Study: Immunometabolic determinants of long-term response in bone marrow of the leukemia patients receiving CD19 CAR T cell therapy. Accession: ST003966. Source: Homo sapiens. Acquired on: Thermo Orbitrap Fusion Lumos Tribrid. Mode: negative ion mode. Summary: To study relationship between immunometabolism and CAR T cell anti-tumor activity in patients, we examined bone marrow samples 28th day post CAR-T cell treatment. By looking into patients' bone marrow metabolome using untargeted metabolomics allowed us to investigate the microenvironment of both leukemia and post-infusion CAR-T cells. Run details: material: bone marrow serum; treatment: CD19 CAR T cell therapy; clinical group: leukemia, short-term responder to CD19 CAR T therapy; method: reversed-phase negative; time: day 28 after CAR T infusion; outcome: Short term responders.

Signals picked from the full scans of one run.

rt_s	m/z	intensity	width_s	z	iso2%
541	497.0449	2.1e5	29	-	-
542	353.0041	1.2e6	59	-	-
542	337.0099	1.1e6	36	-	-
542	204.9894	9.6e5	38	-	-
542	302.9880	9.5e5	26	-	-
542	367.0197	7.7e5	62	-	-
542	231.0052	6.2e5	43	-	-
542	417.0367	5.0e5	61	-	-
542	381.0353	4.3e5	58	-	-
542	339.0256	4.3e5	48	-	-
542	361.0294	4.1e5	48	-	-
542	366.9832	4.0e5	33	-	-
542	283.1913	3.4e5	7	-	-
542	134.8946	3.3e5	49	-	-
542	431.0525	3.2e5	17	-	-
542	383.0511	3.1e5	36	-	-
542	187.1340	3.1e5	5	-	-
542	391.0396	2.8e5	36	-	-
542	535.0420	2.2e5	4	-	-
542	492.9935	2.1e5	9	-	-
543	481.2810	1.0e6	3	-	-
543	332.9982	9.8e5	50	-	-
543	309.1710	9.4e5	4	-	-
543	268.9853	7.1e5	47	-	-
543	312.9920	6.8e5	49	-	-
543	453.2168	5.6e5	5	-	-
543	407.0331	4.2e5	60	-	-
543	341.0232	3.9e5	45	-	-
543	331.0211	3.9e5	141	-	-
543	439.0396	3.8e5	49	-	-
543	251.0117	3.8e5	44	-	-
543	561.0197	2.8e5	12	-	-
543	524.9998	2.3e5	7	-	-
543	232.9844	8.3e5	6	-	-
543	216.9894	4.9e5	58	-	-
543	537.0389	3.2e5	8	-	-
543	344.9793	3.0e5	4	-	-
543	399.0461	2.3e5	32	-	-
544	391.2855	9.9e5	4	-	-
544	484.2683	8.9e5	3	-	-
544	270.9814	3.6e5	50	-	-
544	553.0326	2.8e5	31	-	-
545	464.3149	3.9e5	16	-	-
545	433.2364	2.4e5	5	-	-
545	365.0408	2.1e5	7	-	-
546	370.9948	1.0e6	39	-	-
546	350.9888	7.5e5	42	-	-
546	392.9800	4.8e5	29	-	-
546	325.0291	3.2e5	54	-	-
546	569.3651	2.8e5	40	-	-
547	322.9942	1.3e6	29	-	-
547	564.3308	3.3e5	54	-	-
547	411.0462	3.2e5	42	-	-
547	371.0321	3.2e5	29	-	-
547	298.9763	3.1e5	5	-	-
547	525.3397	2.7e5	10	-	-
547	359.0138	6.9e5	50	-	-
547	429.1956	3.2e5	4	-	-
548	415.0579	3.2e5	24	-	-
549	239.1289	1.3e6	2	-	-
549	343.0006	1.1e6	26	-	-
549	195.1390	6.3e5	2	-	-
549	399.0459	2.3e5	2	-	-
549	592.3628	4.8e5	16	-	-
549	555.0091	2.4e5	10	-	-
550	236.9958	8.2e5	45	-	-
550	343.0196	6.5e5	69	-	-
550	359.0329	3.3e5	48	-	-
550	443.0528	2.4e5	11	-	-
550	375.0069	1.1e6	33	-	-
550	401.0229	6.4e5	46	-	-
550	413.0422	3.7e5	48	-	-
550	373.0297	3.5e5	40	-	-
550	505.0500	2.4e5	7	-	-
550	535.0415	2.3e5	5	-	-
550	838.5967	2.1e5	5	-	-
551	451.2013	4.4e5	5	-	-
552	393.0357	3.1e5	35	-	-
552	336.9732	2.9e5	4	-	-
552	405.0363	2.6e5	19	-	-
552	399.0262	7.7e5	55	-	-
552	401.0419	6.3e5	52	-	-
552	383.0316	4.4e5	45	-	-
552	571.0228	2.6e5	17	-	-
552	573.0196	2.5e5	13	-	-
552	303.0252	2.5e5	5	-	-
553	323.1631	1.2e6	4	-	-
553	524.3360	8.9e5	19	-	-
553	389.0228	5.4e5	37	-	-
553	341.2334	4.6e5	7	-	-
553	263.0118	4.4e5	73	-	-
553	443.0335	4.4e5	57	-	-
553	397.1692	3.2e5	5	-	-
553	388.9856	6.5e5	24	-	-
553	307.0859	6.4e5	8	-	-
553	397.2235	5.3e5	2	-	-
553	410.9897	4.9e5	50	-	-
553	455.0338	4.0e5	54	-	-
553	433.2365	2.5e5	10	-	-
555	271.1913	8.7e5	3	-	-
555	313.2387	7.9e5	4	-	-
555	352.0861	4.7e5	6	-	-
555	285.2070	9.8e5	5	-	-
555	380.9795	2.6e5	4	-	-
556	283.1913	6.0e5	3	-	-
557	394.9953	9.0e5	46	-	-
557	465.0369	4.3e5	76	-	-
557	503.0530	2.5e5	14	-	-
557	460.9870	2.4e5	4	-	-
557	435.0453	2.4e5	6	-	-
557	431.0521	2.4e5	5	-	-
558	419.0142	8.8e5	46	-	-
558	387.0075	7.9e5	45	-	-
558	248.9960	6.4e5	85	-	-
558	269.0023	6.3e5	103	-	-
558	489.0369	5.5e5	57	-	-
558	421.0297	5.3e5	42	-	-
558	595.0224	3.9e5	40	-	-
558	403.0385	3.7e5	21	-	-
558	541.0508	3.4e5	39	-	-
558	471.0463	2.9e5	53	-	-
558	437.0428	2.8e5	16	-	-
558	379.0390	2.5e5	3	-	-
558	387.0260	1.3e6	171	-	-
558	435.0079	1.1e6	49	-	-
558	407.0141	7.2e5	43	-	-
558	391.0203	5.8e5	51	-	-
558	412.9864	4.9e5	37	-	-
558	453.0364	4.3e5	46	-	-
558	547.0416	3.0e5	39	-	-
558	477.0551	2.5e5	5	-	-
559	473.0243	6.7e5	47	-	-
559	231.9317	5.1e5	130	-	-
559	523.0402	4.6e5	66	-	-
559	521.0434	4.6e5	64	-	-
559	497.0428	4.1e5	39	-	-
560	415.0389	3.4e5	29	-	-
560	243.0058	2.5e5	5	-	-
560	392.9983	9.0e5	39	-	-
560	409.0115	8.2e5	52	-	-
560	393.0171	7.9e5	61	-	-
560	439.0204	7.7e5	39	-	-
560	420.9926	6.6e5	39	-	-
560	356.9789	5.4e5	9	-	-
560	423.0272	4.7e5	44	-	-
560	575.0149	3.9e5	31	-	-
560	565.0316	3.9e5	51	-	-
560	205.0092	2.7e5	9	-	-
561	447.0084	9.2e5	45	-	-
561	471.2424	7.4e5	5	-	-
561	340.9849	6.5e5	20	-	-
561	441.0365	4.7e5	46	-	-
561	312.1722	4.2e5	44	-	-
561	473.0432	4.1e5	53	-	-
561	320.9791	3.3e5	26	-	-
561	767.5429	2.9e5	9	-	-
561	378.9833	2.7e5	23	-	-
562	186.9988	2.9e5	12	-	-
562	591.0281	2.6e5	8	-	-
562	372.9913	1.0e6	27	-	-
562	451.0208	7.2e5	55	-	-
562	360.9918	6.7e5	39	-	-
562	400.9863	4.8e5	56	-	-
562	448.9866	4.6e5	37	-	-
562	465.0549	4.5e5	57	-	-
562	424.9867	4.4e5	50	-	-
562	368.9794	4.1e5	35	-	-
562	581.0061	2.8e5	4	-	-
562	309.0163	2.2e5	4	-	-
563	425.0054	7.3e5	46	-	-
563	475.0398	4.6e5	47	-	-
563	330.9825	4.1e5	38	-	-
563	487.0404	3.8e5	45	-	-
563	494.3255	3.5e5	12	-	-
563	768.5535	3.1e5	5	-	-
563	505.0495	3.0e5	24	-	-
563	446.9897	4.0e5	78	-	-
563	328.9855	3.8e5	3	-	-
563	359.0318	2.7e5	6	-	-
564	485.0048	8.8e5	38	-	-
564	444.9928	5.8e5	41	-	-
564	463.0397	4.8e5	56	-	-
564	495.0457	4.4e5	39	-	-
564	481.0496	3.9e5	40	-	-
564	492.9926	3.6e5	46	-	-
564	553.0501	3.4e5	26	-	-
564	513.0558	3.4e5	6	-	-
564	229.0540	3.0e5	6	-	-
564	587.0151	3.0e5	9	-	-
564	516.9931	2.9e5	11	-	-
564	447.0457	2.5e5	11	-	-
565	432.9926	8.7e5	34	-	-
565	464.9987	8.0e5	41	-	-
565	282.9811	5.7e5	33	-	-
565	551.0152	3.9e5	92	-	-
565	197.0031	2.9e5	5	-	-
565	583.0219	2.5e5	5	-	-
565	154.9926	2.4e5	6	-	-
565	206.9883	2.2e5	7	-	-
565	554.3465	1.1e6	17	1	-
565	452.9986	9.3e5	34	-	-
565	535.0018	4.2e5	46	-	-
565	504.9929	3.0e5	16	-	-
565	445.0489	2.9e5	38	-	-
565	607.0223	2.6e5	8	-	-
565	393.0354	2.4e5	4	-	-
566	493.0304	7.2e5	46	-	-
566	414.9833	3.3e5	8	-	-
566	609.0384	3.0e5	8	-	-
566	575.0345	2.8e5	20	-	-
566	438.9832	2.8e5	19	-	-
566	617.0256	2.4e5	5	-	-
566	178.2960	6.4e5	26	-	-
566	433.0297	5.4e5	42	-	-
566	506.9892	4.0e5	17	-	-
566	571.0406	4.0e5	54	-	-
567	460.9867	3.4e5	23	-	-
567	485.0431	3.2e5	34	-	-
567	209.0037	2.9e5	7	-	-
567	428.9803	2.6e5	11	-	-
568	437.0049	8.4e5	48	-	-
568	457.0114	8.1e5	46	-	-
568	470.9890	5.3e5	33	-	-
568	299.2230	5.0e5	2	-	-
568	306.9822	2.8e5	7	-	-
568	519.0466	2.6e5	8	-	-
568	483.0274	6.1e5	62	-	-
568	503.0336	4.9e5	44	-	-
568	509.0437	4.1e5	70	-	-
568	575.0536	2.9e5	14	-	-
568	243.0056	2.8e5	3	-	-
568	477.0551	2.6e5	4	-	-
569	437.2912	9.7e5	2	-	-
569	515.0337	4.8e5	56	-	-
569	364.9854	4.3e5	53	-	-
569	555.0467	3.1e5	30	-	-
569	148.9390	2.3e5	4	-	-
569	561.0179	4.2e5	64	-	-
569	514.9955	3.8e5	53	-	-
569	535.0402	3.5e5	29	-	-
569	176.9978	2.5e5	3	-	-
570	471.0270	6.7e5	43	-	-
570	320.9790	2.1e5	5	-	-
571	309.2074	5.5e5	4	-	-
571	415.0387	2.4e5	7	-	-
571	285.2070	1.1e6	3	-	-
571	525.0368	4.8e5	57	-	-
572	538.9959	3.2e5	16	-	-
572	617.0251	2.7e5	5	-	-
572	591.3544	5.5e5	3	1	-
573	459.0471	3.2e5	69	-	-
574	524.9989	4.5e5	49	-	-
574	129.9363	3.7e5	57	-	-
574	531.0466	3.7e5	69	-	-
574	513.0554	2.8e5	7	-	-
575	533.0245	5.8e5	55	-	-
575	792.5326	5.8e5	55	-	-
575	563.0533	4.4e5	31	-	-
575	545.0431	4.2e5	90	-	-
575	525.0559	4.2e5	55	-	-
575	497.0610	3.4e5	33	-	-
575	507.0460	3.0e5	41	-	-
575	607.0219	2.6e5	5	-	-
575	898.4912	2.5e5	3	-	-
575	450.9830	3.8e5	28	-	-
575	330.9823	2.4e5	9	-	-
576	527.0521	3.0e5	33	-	-
577	291.1604	9.2e5	2	-	-
577	581.0442	3.9e5	53	-	-
577	526.9956	3.5e5	39	-	-
577	462.9831	3.1e5	18	-	-
577	567.0079	3.8e5	30	-	-
577	390.9825	3.3e5	22	-	-
577	282.9811	3.0e5	11	-	-
577	466.3304	2.9e5	5	-	-
578	469.0112	8.5e5	42	-	-
578	436.9865	4.6e5	59	-	-
578	482.9892	4.4e5	39	-	-
578	553.0309	3.5e5	44	-	-
578	557.0049	2.9e5	16	-	-
578	839.6005	2.7e5	8	-	-
578	258.9813	2.5e5	4	-	-
578	458.9894	4.1e5	66	-	-
578	426.9829	2.8e5	7	-	-
578	579.0080	2.6e5	5	-	-
578	218.9883	2.3e5	12	-	-
579	870.5478	7.6e5	54	-	-
579	547.0018	3.8e5	50	-	-
579	816.5326	3.2e5	12	-	-
579	518.9894	3.0e5	5	-	-
580	526.3515	6.4e5	16	-	-
580	366.9822	3.2e5	2	-	-
580	875.4938	2.6e5	15	-	-
580	748.5696	1.2e6	77	-	-
580	502.9954	5.5e5	37	-	-
580	422.9899	4.1e5	62	-	-
580	547.0401	3.4e5	9	-	-
580	402.9831	3.2e5	12	-	-
580	480.9709	3.1e5	14	-	-
580	246.9814	3.0e5	13	-	-
580	378.9823	2.8e5	5	-	-
580	197.0031	2.6e5	6	-	-
580	898.4912	2.5e5	8	-	-
580	627.0290	2.5e5	4	-	-
581	793.5358	3.3e5	6	-	-
581	529.0673	3.2e5	21	-	-
581	494.9892	3.0e5	20	-	-
581	243.0057	2.4e5	5	-	-
581	599.0348	3.4e5	59	-	-
581	587.0146	3.2e5	12	-	-
581	591.0481	2.4e5	5	-	-
582	372.1428	3.8e5	48	-	-
582	121.0444	2.9e5	31	-	-
582	186.9988	2.8e5	6	-	-
582	190.9283	2.7e5	5	-	-
582	361.0289	2.3e5	5	-	-
582	347.1628	2.9e5	4	-	-
582	609.0382	2.8e5	7	-	-
582	459.0462	2.7e5	8	-	-
583	638.3321	5.3e5	2	-	-
583	575.0533	4.0e5	41	-	-
583	294.9823	3.9e5	24	-	-
584	786.5655	2.2e5	8	-	-
585	242.9866	6.6e5	71	-	-
585	571.0210	3.2e5	40	-	-
585	176.9978	2.6e5	13	-	-
585	541.0502	2.7e5	14	-	-
585	426.9829	2.7e5	8	-	-
586	414.9829	2.9e5	17	-	-
587	475.3068	9.5e5	2	-	-
587	528.2637	5.8e5	34	-	-
587	283.0797	8.1e5	3	-	-
587	573.0373	3.3e5	30	-	-
587	504.9923	2.7e5	11	-	-
588	584.2305	3.1e5	2	-	-
588	130.9925	2.5e5	10	-	-
588	580.2871	5.1e5	3	-	-
588	257.0034	2.7e5	8	-	-
588	535.0401	2.7e5	6	-	-
588	609.0384	2.1e5	4	-	-
589	560.9066	1.1e6	2	-	-
589	975.4922	3.0e5	5	-	-
589	402.9836	2.1e5	4	-	-
590	474.9636	3.8e5	4	-	-
590	775.5963	3.6e5	49	-	-
591	553.0498	3.1e5	4	-	-
591	441.0364	2.5e5	10	-	-
591	600.2043	1.3e6	2	-	-
591	602.2048	9.6e5	2	-	-
591	649.2087	5.8e5	2	-	-
591	1257.8388	4.8e5	3	-	-
591	383.2802	4.1e5	4	-	-
591	575.0342	2.8e5	14	-	-
591	205.0092	2.5e5	10	-	-
591	516.9926	2.4e5	9	-	-
592	579.0647	2.6e5	15	-	-
592	375.0261	2.4e5	22	-	-
593	537.0376	2.8e5	12	-	-
593	197.0031	2.3e5	7	-	-
593	279.2328	1.1e6	2	-	-
593	625.2086	8.1e5	3	-	-
593	178.2980	6.8e5	28	-	-
593	624.2094	6.2e5	2	-	-
593	188.9978	2.9e5	13	-	-
593	497.0426	2.3e5	4	-	-
594	617.0251	2.7e5	13	-	-
594	129.0557	2.5e5	15	-	-
594	481.3536	5.7e5	7	-	-
595	871.5513	4.0e5	63	1	-
595	788.5448	3.1e5	23	-	-
596	800.5453	1.2e6	79	1	-
596	776.5452	9.4e5	96	-	-
596	766.5398	9.1e5	67	-	-
596	552.3675	7.1e5	13	-	-
596	874.4909	5.4e5	50	-	-
596	773.5820	5.4e5	57	-	-
596	813.5851	4.0e5	61	-	-
596	974.4915	2.8e5	3	-	-
596	898.4915	2.7e5	15	-	-
596	597.0555	2.7e5	11	-	-
596	495.0459	2.6e5	10	-	-
596	609.0384	2.5e5	8	-	-
596	492.3461	2.4e5	4	-	-
596	443.0336	2.3e5	6	-	-
596	190.9282	2.2e5	5	-	-
596	951.4909	6.4e5	67	-	-
596	838.5967	5.9e5	74	-	-
596	745.5555	3.4e5	50	-	-
596	260.9162	2.1e5	3	-	-
597	806.5821	9.6e5	82	-	-
597	687.5452	4.8e5	68	-	-
597	749.5744	3.6e5	59	-	-
597	786.5663	3.2e5	15	-	-
597	774.5297	2.7e5	26	-	-
597	953.4989	2.5e5	6	-	-
597	595.0404	2.5e5	5	-	-
598	744.5531	6.2e5	72	-	-
598	178.2953	7.4e5	19	-	-
598	950.4910	4.8e5	68	-	-
598	316.9861	2.6e5	8	-	-
